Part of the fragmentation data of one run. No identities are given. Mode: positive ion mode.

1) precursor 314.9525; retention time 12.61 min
103.091, int 168
104.991, int 121
109.121, int 872
111.112, int 481
123.076, int 962
131.110, int 138
137.089, int 480
139.029, int 115
145.128, int 103
149.063, int 170
151.084, int 297
163.085, int 175
165.149, int 105
171.058, int 83
173.048, int 210
177.128, int 120
187.134, int 159
191.109, int 130
221.236, int 174
239.162, int 866
239.989, int 84
254.123, int 101
257.178, int 1000
258.194, int 231
271.321, int 87
295.227, int 312
296.766, int 88
297.297, int 104

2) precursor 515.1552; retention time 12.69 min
258.211, int 292
259.163, int 123
261.176, int 154
311.071, int 118
317.154, int 134
327.259, int 120
337.146, int 100
345.109, int 151
350.258, int 308
350.759, int 156
384.180, int 110
387.239, int 114
395.309, int 1000
397.173, int 237
411.249, int 167
413.221, int 151
427.235, int 164
435.293, int 470
437.242, int 156
441.220, int 180
457.271, int 545
477.239, int 207
481.287, int 500
482.294, int 171
483.517, int 129
495.252, int 599
496.279, int 458
497.347, int 140

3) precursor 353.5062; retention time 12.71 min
106.924, int 131
150.991, int 158
159.069, int 141
226.022, int 191
227.028, int 205
246.053, int 135
252.959, int 120
260.772, int 139
296.209, int 121
322.178, int 178
322.368, int 323
334.098, int 1000
335.207, int 403
336.250, int 336
337.272, int 228
351.993, int 227

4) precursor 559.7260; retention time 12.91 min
175.116, int 205
193.022, int 216
234.981, int 486
247.050, int 342
286.178, int 164
296.116, int 229
303.116, int 198
319.272, int 134
335.147, int 353
345.190, int 370
348.990, int 135
379.116, int 134
411.303, int 231
422.709, int 413
439.419, int 633
457.366, int 200
471.335, int 260
487.334, int 149
489.338, int 749
512.584, int 496
513.273, int 509
515.178, int 158
517.303, int 188
540.334, int 205
541.311, int 227
542.264, int 199
543.475, int 1000
547.480, int 263

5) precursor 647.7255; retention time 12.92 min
239.017, int 48
441.236, int 84
441.473, int 41
489.584, int 43
527.356, int 1000
528.332, int 446
543.273, int 48
567.388, int 113
568.331, int 53
603.373, int 44
617.271, int 72
629.310, int 80
630.286, int 53

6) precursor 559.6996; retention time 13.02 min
211.209, int 198
252.990, int 294
259.241, int 193
267.116, int 219
311.148, int 188
318.959, int 378
349.190, int 395
389.147, int 360
425.241, int 331
428.303, int 276
433.093, int 198
439.186, int 469
473.085, int 198
475.053, int 233
489.272, int 201
501.866, int 302
511.491, int 307
515.281, int 236
526.147, int 197
539.344, int 219
540.554, int 220
541.327, int 1000
542.120, int 614
542.452, int 368
543.272, int 198
544.334, int 616
551.678, int 475
557.791, int 337

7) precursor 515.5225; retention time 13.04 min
149.116, int 153
239.054, int 510
274.928, int 161
318.835, int 165
319.180, int 239
329.091, int 164
347.335, int 169
384.210, int 209
402.022, int 209
403.218, int 299
417.075, int 157
427.356, int 204
439.044, int 273
439.307, int 163
453.464, int 197
455.223, int 243
455.371, int 196
461.301, int 252
469.303, int 314
471.330, int 241
479.364, int 228
481.460, int 208
496.595, int 163
497.285, int 1000
498.291, int 271
499.713, int 191
505.162, int 154
510.866, int 172

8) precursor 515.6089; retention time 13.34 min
303.116, int 707
305.012, int 717
305.105, int 133
311.023, int 230
333.116, int 126
377.239, int 77
411.147, int 133
421.991, int 397
430.054, int 421
455.209, int 123
471.075, int 131
471.798, int 47
496.178, int 413
497.255, int 611
499.398, int 1000

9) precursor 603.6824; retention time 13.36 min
219.109, int 259
224.088, int 302
245.115, int 357
257.045, int 282
276.990, int 295
291.022, int 708
296.241, int 528
305.147, int 535
313.215, int 666
315.178, int 229
335.241, int 732
394.091, int 373
415.397, int 420
493.240, int 358
503.234, int 239
533.271, int 278
545.240, int 350
550.709, int 349
559.368, int 1000
568.241, int 479
569.337, int 303
572.427, int 572
583.389, int 256
585.491, int 597
587.294, int 722
592.617, int 494
593.242, int 583
595.180, int 525

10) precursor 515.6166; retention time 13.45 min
302.126, int 664
310.023, int 423
331.053, int 470
341.084, int 456
349.136, int 689
357.816, int 374
359.239, int 448
366.364, int 712
371.209, int 547
415.022, int 567
422.116, int 484
453.510, int 467
454.196, int 385
455.258, int 504
456.353, int 776
469.352, int 488
477.912, int 370
479.147, int 408
481.233, int 766
483.270, int 446
485.270, int 508
496.099, int 396
496.319, int 865
497.183, int 1000
498.441, int 545
503.084, int 485
507.280, int 942
510.861, int 584

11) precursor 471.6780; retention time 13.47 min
132.084, int 164
188.128, int 1000
189.114, int 186
191.116, int 175
207.072, int 536
222.053, int 189
299.086, int 797
301.053, int 264
315.147, int 218
340.241, int 201
341.053, int 494
384.334, int 245
387.116, int 504
391.334, int 296
409.281, int 226
411.226, int 183
420.178, int 372
424.170, int 886
427.151, int 167
429.369, int 213
435.210, int 194
440.803, int 304
441.325, int 434
451.085, int 346
453.307, int 497
454.180, int 284
455.240, int 161
455.664, int 492

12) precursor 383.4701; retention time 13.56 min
135.134, int 59
180.084, int 59
186.881, int 42
195.040, int 105
197.022, int 72
213.115, int 68
241.125, int 53
253.084, int 44
255.051, int 100
256.241, int 47
299.212, int 62
339.127, int 179
340.122, int 349
341.106, int 1000
342.101, int 141
358.231, int 47
359.094, int 42
359.691, int 182
359.979, int 59
360.344, int 65
361.213, int 43
362.714, int 116
363.196, int 228
364.162, int 143
364.834, int 53
365.312, int 142
366.271, int 46
367.386, int 62

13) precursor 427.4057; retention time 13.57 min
148.050, int 83
161.117, int 96
189.059, int 89
197.064, int 160
211.036, int 81
213.059, int 84
215.085, int 83
217.109, int 103
229.170, int 109
231.125, int 118
265.132, int 83
267.238, int 89
283.118, int 400
284.104, int 85
285.104, int 174
299.233, int 107
301.147, int 112
339.176, int 106
365.232, int 80
379.185, int 81
381.241, int 244
383.208, int 99
391.293, int 141
397.368, int 105
407.241, int 755
408.286, int 598
409.261, int 1000
410.283, int 435

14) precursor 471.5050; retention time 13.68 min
316.678, int 291
329.163, int 303
337.206, int 277
340.176, int 437
413.244, int 332
414.835, int 269
423.260, int 689
425.148, int 412
427.312, int 399
428.177, int 316
428.999, int 455
429.277, int 950
430.210, int 281
435.296, int 263
437.290, int 396
438.335, int 326
439.373, int 355
448.790, int 299
449.234, int 443
450.018, int 290
450.700, int 394
451.237, int 279
452.229, int 1000
453.139, int 316
453.349, int 338
454.253, int 551
455.290, int 349
469.292, int 336

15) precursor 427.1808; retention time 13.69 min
243.129, int 45
255.193, int 52
267.158, int 73
283.152, int 58
285.136, int 391
297.145, int 41
301.210, int 46
303.173, int 68
309.216, int 48
321.240, int 40
323.166, int 67
325.195, int 68
327.223, int 43
339.234, int 63
369.217, int 46
381.169, int 42
391.265, int 209
392.219, int 70
407.258, int 246
408.245, int 130
409.273, int 1000
410.302, int 245

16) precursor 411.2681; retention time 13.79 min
121.059, int 139
161.078, int 82
163.117, int 131
171.005, int 134
173.125, int 179
187.041, int 146
191.024, int 109
201.071, int 146
215.148, int 95
227.139, int 97
229.068, int 81
239.079, int 95
251.048, int 133
267.138, int 117
269.144, int 386
270.163, int 137
271.156, int 122
283.104, int 211
285.187, int 260
286.104, int 82
287.096, int 137
353.262, int 1000
354.184, int 194
391.256, int 254
392.267, int 244
393.291, int 347
394.257, int 102
395.320, int 102

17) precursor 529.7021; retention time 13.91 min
226.932, int 260
251.243, int 254
283.336, int 321
303.135, int 253
305.203, int 324
333.241, int 329
376.178, int 873
384.118, int 409
411.166, int 563
420.064, int 448
435.178, int 354
441.367, int 270
448.249, int 352
453.834, int 649
458.116, int 275
484.212, int 553
486.286, int 256
491.272, int 297
492.522, int 357
497.084, int 305
501.264, int 278
510.505, int 1000
511.348, int 863
512.278, int 446
512.682, int 408
513.343, int 824
525.409, int 562
527.334, int 267

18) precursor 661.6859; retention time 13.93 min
336.086, int 168
405.145, int 186
438.941, int 160
443.449, int 204
449.336, int 177
475.316, int 193
489.376, int 242
495.251, int 889
541.444, int 323
549.227, int 169
551.242, int 1000
589.273, int 268
597.538, int 158
601.291, int 186
607.271, int 403
623.253, int 228
625.349, int 352
626.411, int 167
627.356, int 353
641.514, int 221
642.420, int 385
642.905, int 254
643.212, int 416
643.536, int 222
644.322, int 435
645.285, int 345
653.798, int 171
659.453, int 239

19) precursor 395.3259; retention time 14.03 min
173.112, int 50
185.086, int 53
199.107, int 50
211.099, int 56
213.140, int 57
227.160, int 68
241.135, int 79
251.177, int 324
252.219, int 69
253.120, int 77
267.173, int 147
268.179, int 221
269.198, int 568
270.150, int 78
271.098, int 113
279.210, int 97
283.177, int 50
293.175, int 319
294.212, int 129
307.197, int 213
308.240, int 53
311.190, int 1000
312.230, int 154
325.267, int 142
335.222, int 149
375.275, int 84
377.297, int 838
378.234, int 196

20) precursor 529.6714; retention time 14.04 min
233.023, int 204
249.012, int 169
251.087, int 273
267.180, int 178
291.089, int 258
297.180, int 428
298.211, int 244
313.100, int 286
347.095, int 221
375.183, int 290
391.210, int 1000
406.141, int 237
417.329, int 167
420.103, int 183
445.290, int 182
457.285, int 277
469.320, int 207
471.271, int 249
473.288, int 205
483.249, int 414
484.240, int 280
485.269, int 573
487.319, int 231
492.507, int 330
510.324, int 281
511.306, int 498
512.365, int 378
513.365, int 240

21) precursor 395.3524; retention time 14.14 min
159.111, int 95
201.131, int 77
211.094, int 89
223.120, int 72
227.144, int 78
229.096, int 68
241.141, int 128
251.067, int 374
253.277, int 90
265.167, int 93
267.101, int 84
268.132, int 104
269.158, int 494
270.122, int 91
271.111, int 81
283.164, int 103
293.174, int 378
294.227, int 78
297.219, int 76
307.185, int 230
309.188, int 107
311.193, int 916
312.247, int 96
325.193, int 233
337.216, int 94
375.275, int 139
377.277, int 1000
378.351, int 174

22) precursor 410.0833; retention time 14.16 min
133.160, int 67
147.086, int 49
189.081, int 94
203.048, int 50
213.167, int 46
215.132, int 44
217.108, int 117
229.068, int 85
257.168, int 72
267.165, int 82
268.059, int 45
269.182, int 65
282.165, int 58
283.140, int 204
284.124, int 51
285.125, int 1000
286.157, int 170
296.161, int 43
307.138, int 53
311.163, int 91
321.188, int 57
325.095, int 80
339.152, int 252
340.191, int 54
391.241, int 122
392.254, int 44
393.303, int 43

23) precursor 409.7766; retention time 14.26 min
133.081, int 94
163.147, int 67
187.010, int 74
189.086, int 139
191.109, int 85
203.135, int 77
211.104, int 68
217.079, int 104
229.084, int 73
267.050, int 131
269.147, int 141
281.174, int 92
283.173, int 243
284.134, int 123
285.129, int 1000
286.166, int 133
287.132, int 100
296.139, int 64
297.167, int 77
321.182, int 94
339.178, int 344
340.186, int 77
353.191, int 77
390.276, int 90
391.305, int 512
392.324, int 193
393.314, int 99
395.272, int 71

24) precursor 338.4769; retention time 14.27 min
106.116, int 52
117.022, int 42
134.101, int 1000
135.033, int 83
170.056, int 89
226.147, int 66
227.042, int 46
252.113, int 55
255.178, int 43
256.108, int 72
266.170, int 198
267.119, int 859
268.201, int 74
281.182, int 85
282.223, int 41
296.085, int 52
321.330, int 52
323.320, int 51

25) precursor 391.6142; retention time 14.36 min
113.112, int 68
149.002, int 1000
149.971, int 65
166.966, int 155
260.038, int 57
279.035, int 236

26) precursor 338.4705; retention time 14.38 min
106.046, int 83
111.064, int 57
134.061, int 1000
135.008, int 187
156.047, int 51
162.053, int 66
170.171, int 74
171.014, int 61
173.053, int 58
184.058, int 101
193.065, int 50
212.104, int 54
223.079, int 60
225.989, int 88
227.991, int 55
256.187, int 97
266.149, int 346
267.199, int 419
268.142, int 105
280.328, int 75
281.177, int 194
282.175, int 106
292.866, int 59
295.065, int 65
296.168, int 71
303.358, int 189
321.073, int 90
321.288, int 143

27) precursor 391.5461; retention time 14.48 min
113.029, int 54
148.997, int 491
149.995, int 48
167.018, int 116
223.090, int 41
225.126, int 69
253.139, int 40
260.827, int 41
265.146, int 50
267.137, int 123
268.142, int 1000
269.135, int 226
279.077, int 180
280.153, int 41
289.156, int 68
295.144, int 47
333.193, int 75

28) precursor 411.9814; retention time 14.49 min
267.144, int 64
268.141, int 83
269.116, int 168
309.201, int 74
335.242, int 62
393.271, int 1000
394.262, int 318
395.260, int 53

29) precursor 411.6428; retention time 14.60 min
211.119, int 46
253.091, int 51
267.148, int 96
268.119, int 67
269.137, int 177
270.173, int 47
279.241, int 40
283.140, int 95
287.089, int 78
297.170, int 68
298.207, int 118
301.017, int 117
309.124, int 144
327.280, int 58
392.272, int 174
393.272, int 1000
394.299, int 320
395.300, int 71

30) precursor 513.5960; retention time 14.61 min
205.011, int 76
233.062, int 257
235.094, int 146
240.211, int 52
256.135, int 64
269.178, int 48
283.173, int 57
284.355, int 44
307.316, int 58
311.217, int 57
338.942, int 49
339.290, int 118
389.428, int 45
399.297, int 128
441.310, int 75
452.274, int 54
453.190, int 75
466.351, int 261
467.125, int 58
467.347, int 138
476.180, int 56
477.341, int 187
478.341, int 58
479.343, int 1000
494.435, int 56
495.200, int 67
496.380, int 113
511.439, int 133

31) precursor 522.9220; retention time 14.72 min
239.179, int 42
270.284, int 682
271.298, int 94
298.333, int 1000
299.360, int 282
465.289, int 154

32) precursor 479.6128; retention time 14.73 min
173.147, int 46
195.053, int 45
197.070, int 1000
198.182, int 188
210.147, int 78
239.178, int 44
242.178, int 55
273.115, int 63
323.084, int 53
339.053, int 52
349.084, int 57
350.147, int 48
371.116, int 51
412.084, int 62
419.220, int 129
421.245, int 44
431.366, int 112
436.115, int 102
438.272, int 74
442.367, int 143
443.178, int 47
444.209, int 123
447.209, int 58
450.277, int 43
460.383, int 185
461.337, int 60
463.055, int 70
463.462, int 105

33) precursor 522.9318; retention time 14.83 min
266.229, int 46
268.327, int 53
270.259, int 750
271.310, int 75
297.275, int 45
298.308, int 1000
299.287, int 83
407.223, int 59
423.292, int 47
465.266, int 76
476.149, int 66
477.271, int 43
478.366, int 49
491.300, int 55
503.341, int 55
505.304, int 187
506.200, int 58

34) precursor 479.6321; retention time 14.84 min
197.046, int 1000
212.104, int 66
239.209, int 61
245.084, int 78
268.083, int 44
283.190, int 49
312.209, int 49
313.053, int 58
339.263, int 60
349.088, int 101
350.178, int 60
353.216, int 48
358.179, int 40
414.929, int 91
433.338, int 121
434.428, int 52
436.493, int 44
449.263, int 59
457.523, int 42
460.474, int 69
461.150, int 44
462.866, int 40
463.341, int 78

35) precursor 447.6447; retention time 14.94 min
133.062, int 118
141.165, int 49
151.146, int 71
176.992, int 162
182.126, int 79
195.107, int 448
209.132, int 66
235.118, int 43
255.116, int 47
257.084, int 57
262.991, int 45
302.209, int 40
317.367, int 44
319.084, int 56
321.189, int 62
336.203, int 132
341.290, int 133
361.134, int 47
365.147, int 48
383.272, int 58
393.052, int 44
403.285, int 610
411.209, int 52
415.137, int 93
417.272, int 46
429.304, int 1000
430.302, int 417
431.258, int 79

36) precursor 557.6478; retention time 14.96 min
188.084, int 173
258.042, int 740
279.167, int 475
308.241, int 1000
311.022, int 171
315.146, int 232
339.179, int 178
341.054, int 230
350.147, int 173
375.265, int 331
401.116, int 192
416.303, int 391
425.334, int 191
431.221, int 441
445.125, int 279
446.304, int 761
447.213, int 196
459.116, int 158
473.215, int 293
511.303, int 196
512.024, int 355
513.356, int 1000
521.428, int 204
530.334, int 202
531.335, int 418
539.303, int 230
540.209, int 168
540.492, int 225

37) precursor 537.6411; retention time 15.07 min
197.076, int 141
255.114, int 1000
256.143, int 141
491.434, int 78

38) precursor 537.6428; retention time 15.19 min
197.059, int 91
213.059, int 84
255.108, int 1000
256.120, int 138
479.365, int 43
491.282, int 142
492.252, int 47

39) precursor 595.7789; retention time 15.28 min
213.052, int 48
255.105, int 272
256.043, int 50
271.087, int 150
313.158, int 1000
314.133, int 140

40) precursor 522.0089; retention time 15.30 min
239.081, int 801
240.078, int 76
253.017, int 48
295.171, int 85
378.108, int 72
461.342, int 1000
462.442, int 192
463.379, int 142
481.311, int 80
504.526, int 47
505.371, int 62

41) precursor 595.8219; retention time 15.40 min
255.105, int 224
256.137, int 44
271.084, int 182
313.142, int 1000
314.132, int 115
577.441, int 40

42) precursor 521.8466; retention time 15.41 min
239.072, int 586
240.055, int 45
270.270, int 46
280.203, int 49
296.066, int 49
323.184, int 71
325.170, int 50
386.266, int 43
461.322, int 1000
462.422, int 191
463.304, int 77
464.240, int 49
477.244, int 43
478.294, int 43
494.487, int 46
503.356, int 131
504.365, int 130
505.181, int 78
505.395, int 68
512.824, int 48

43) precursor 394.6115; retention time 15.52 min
134.109, int 1000
135.071, int 94
252.165, int 55
268.167, int 76
282.186, int 66
322.233, int 350
323.236, int 490
324.235, int 150

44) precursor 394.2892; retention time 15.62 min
134.067, int 96
199.094, int 86
211.139, int 88
251.177, int 95
253.096, int 46
265.148, int 44
267.137, int 263
268.145, int 1000
269.137, int 365
270.117, int 48
283.155, int 51
309.183, int 97
323.277, int 54
335.195, int 144
375.310, int 78

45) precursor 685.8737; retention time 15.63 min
260.022, int 637
294.085, int 267
300.292, int 42
383.208, int 159
412.051, int 148
429.208, int 207
431.866, int 577
479.304, int 393
510.178, int 504
513.210, int 360
515.179, int 240
527.428, int 1000
545.335, int 340
557.335, int 284
558.305, int 243
559.266, int 77
615.366, int 574
629.428, int 280
640.143, int 497
641.148, int 237
654.302, int 91
662.874, int 95
665.866, int 455
668.241, int 530
669.210, int 225
669.709, int 197

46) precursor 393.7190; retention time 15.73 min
134.095, int 333
199.132, int 79
211.196, int 64
227.169, int 50
251.189, int 81
253.106, int 45
267.178, int 216
268.136, int 1000
269.121, int 369
270.142, int 45
291.174, int 42
309.172, int 76
322.208, int 109
323.199, int 160
335.200, int 147
336.282, int 48
375.262, int 41

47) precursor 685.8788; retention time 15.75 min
375.366, int 448
382.678, int 353
429.237, int 1000
430.012, int 362
435.053, int 354
459.272, int 584
468.460, int 360
481.397, int 835
491.384, int 377
502.022, int 725
521.341, int 698
532.303, int 599
598.241, int 391
601.552, int 665
611.260, int 455
612.430, int 840
615.492, int 440
616.304, int 775
639.510, int 740
640.272, int 410
647.313, int 687
648.365, int 357
649.336, int 409
665.533, int 395
667.392, int 560
668.412, int 661
681.391, int 667
683.359, int 667

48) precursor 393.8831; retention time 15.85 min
134.081, int 327
157.090, int 42
171.038, int 52
187.098, int 57
199.067, int 122
211.116, int 77
213.132, int 88
225.143, int 75
251.095, int 66
253.105, int 62
265.137, int 41
267.156, int 201
268.133, int 1000
269.127, int 372
309.159, int 67
322.233, int 164
323.204, int 124
323.377, int 45
335.245, int 128
336.234, int 59
337.290, int 140
375.241, int 95
377.232, int 72

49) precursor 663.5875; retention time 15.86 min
495.231, int 275
496.237, int 234
497.258, int 47
549.299, int 76
551.308, int 872
552.279, int 355
607.303, int 1000
608.286, int 277

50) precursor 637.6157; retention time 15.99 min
295.162, int 146
297.120, int 101
313.181, int 53
355.172, int 509
356.202, int 76
519.409, int 181
520.417, int 82
535.389, int 50
577.405, int 1000
578.401, int 351
579.388, int 122

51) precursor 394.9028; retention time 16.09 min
134.107, int 135
145.065, int 46
149.140, int 50
173.057, int 58
177.136, int 122
195.103, int 44
201.063, int 53
211.099, int 49
215.126, int 97
216.096, int 46
229.137, int 69
241.127, int 70
243.153, int 54
255.101, int 46
268.130, int 215
269.135, int 1000
270.133, int 172
271.205, int 193
283.163, int 41
307.175, int 43
311.190, int 74
322.260, int 42
323.209, int 80
325.128, int 87
337.262, int 105
377.306, int 131

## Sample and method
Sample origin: Fungi
Instrument: amaZon X
Preparation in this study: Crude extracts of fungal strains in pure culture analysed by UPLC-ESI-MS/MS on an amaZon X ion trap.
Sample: method: UPLC-ESI-MS/MS, amaZon X; setting: root endosphere isolate; material: crude extract of pure fungal culture
Data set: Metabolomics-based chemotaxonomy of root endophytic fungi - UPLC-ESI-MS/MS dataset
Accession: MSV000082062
